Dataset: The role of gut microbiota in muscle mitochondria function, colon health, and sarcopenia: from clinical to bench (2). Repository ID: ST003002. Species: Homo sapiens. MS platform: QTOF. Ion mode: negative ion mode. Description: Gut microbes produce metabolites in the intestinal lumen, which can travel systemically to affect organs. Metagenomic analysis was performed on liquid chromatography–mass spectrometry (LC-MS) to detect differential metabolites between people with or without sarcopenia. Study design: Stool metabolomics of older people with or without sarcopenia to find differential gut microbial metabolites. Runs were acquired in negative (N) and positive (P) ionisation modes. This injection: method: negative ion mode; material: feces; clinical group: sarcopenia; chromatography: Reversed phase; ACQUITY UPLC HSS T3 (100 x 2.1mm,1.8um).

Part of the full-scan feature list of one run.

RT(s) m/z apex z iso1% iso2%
112 365.947 6.0e2 - - -
112 509.148 2.8e2 - - -
113 277.059 1.3e3 - - -
113 173.082 1.2e3 - - -
113 117.056 1.2e3 - - -
113 403.920 5.0e2 - - -
113 479.139 4.9e2 - - -
113 259.816 3.1e2 - - -
113 361.114 1.2e3 - - -
113 521.149 4.1e2 - - -
113 301.103 4.0e2 - - -
113 211.025 3.2e2 - - -
113 393.892 3.0e2 - - -
114 283.092 3.5e2 - - -
114 240.051 1.5e3 - - -
114 187.861 5.8e2 - - -
114 167.035 4.5e2 - - -
114 289.088 4.0e2 - - -
114 485.105 3.5e2 - - -
114 372.130 2.9e2 - - -
115 124.041 7.9e2 - - -
115 185.046 3.3e2 - - -
115 447.113 9.3e2 - - -
115 173.045 8.5e2 - - -
116 305.022 4.6e2 - - -
116 755.222 4.1e2 - - -
116 186.077 4.1e2 - - -
116 377.106 2.7e2 - - -
116 317.082 5.9e2 - - -
116 231.033 3.2e2 - - -
116 224.826 2.9e2 - - -
117 212.056 1.0e3 - - -
117 301.056 5.4e2 - - -
117 238.018 5.0e2 - - -
117 312.083 4.1e2 - - -
117 209.015 3.6e2 - - -
117 384.934 3.0e2 - - -
117 595.185 7.2e2 - - -
117 190.051 5.1e2 - - -
117 142.066 4.8e2 - - -
117 152.036 3.5e2 - - -
117 609.166 3.0e2 - - -
118 236.056 1.1e3 - - -
118 90.986 4.8e2 - - -
118 235.084 3.9e2 - - -
118 97.960 2.9e2 - - -
118 358.976 7.3e2 - - -
118 289.092 6.0e2 - - -
118 229.081 3.7e2 - - -
118 143.071 3.1e2 - - -
119 135.046 4.3e2 - - -
119 391.123 3.4e2 - - -
119 240.095 2.9e2 - - -
119 334.932 3.9e2 - - -
119 116.051 3.2e2 - - -
120 277.092 8.3e2 - - -
120 115.040 5.6e2 - - -
120 252.136 4.3e2 - - -
120 201.077 3.2e2 - - -
120 188.036 1.0e3 - - -
120 309.118 3.8e2 - - -
120 509.150 2.9e2 - - -
121 259.082 1.6e3 - - -
121 232.028 1.2e3 - - -
121 241.080 9.1e2 - - -
121 329.030 5.4e2 - - -
122 291.876 1.0e3 - - -
122 293.874 9.4e2 - - -
122 114.092 8.9e2 - - -
122 320.920 5.6e2 - - -
122 318.923 4.4e2 - - -
122 220.930 3.1e2 - - -
122 229.155 3.0e2 - - -
122 257.897 1.1e3 - - -
122 116.072 5.4e2 - - -
122 285.060 4.1e2 - - -
122 384.934 3.4e2 - - -
123 449.128 1.2e3 1 27 -
123 363.129 1.2e3 - - -
123 238.072 9.3e2 - - -
123 155.072 8.7e2 - - -
123 89.025 3.9e2 - - -
123 393.893 2.9e2 - - -
123 437.212 8.8e2 - - -
123 295.092 5.3e2 - - -
123 316.072 4.5e2 - - -
123 217.071 4.5e2 - - -
123 297.083 4.2e2 - - -
123 303.077 4.0e2 - - -
123 253.074 3.9e2 - - -
123 361.009 3.4e2 - - -
124 88.041 1.3e3 - - -
124 382.938 7.1e2 - - -
124 254.079 5.6e2 - - -
124 271.014 5.2e2 - - -
124 378.918 5.1e2 - - -
124 161.082 9.0e2 - - -
124 282.106 5.5e2 - - -
124 485.106 4.4e2 - - -
124 623.180 3.2e2 - - -
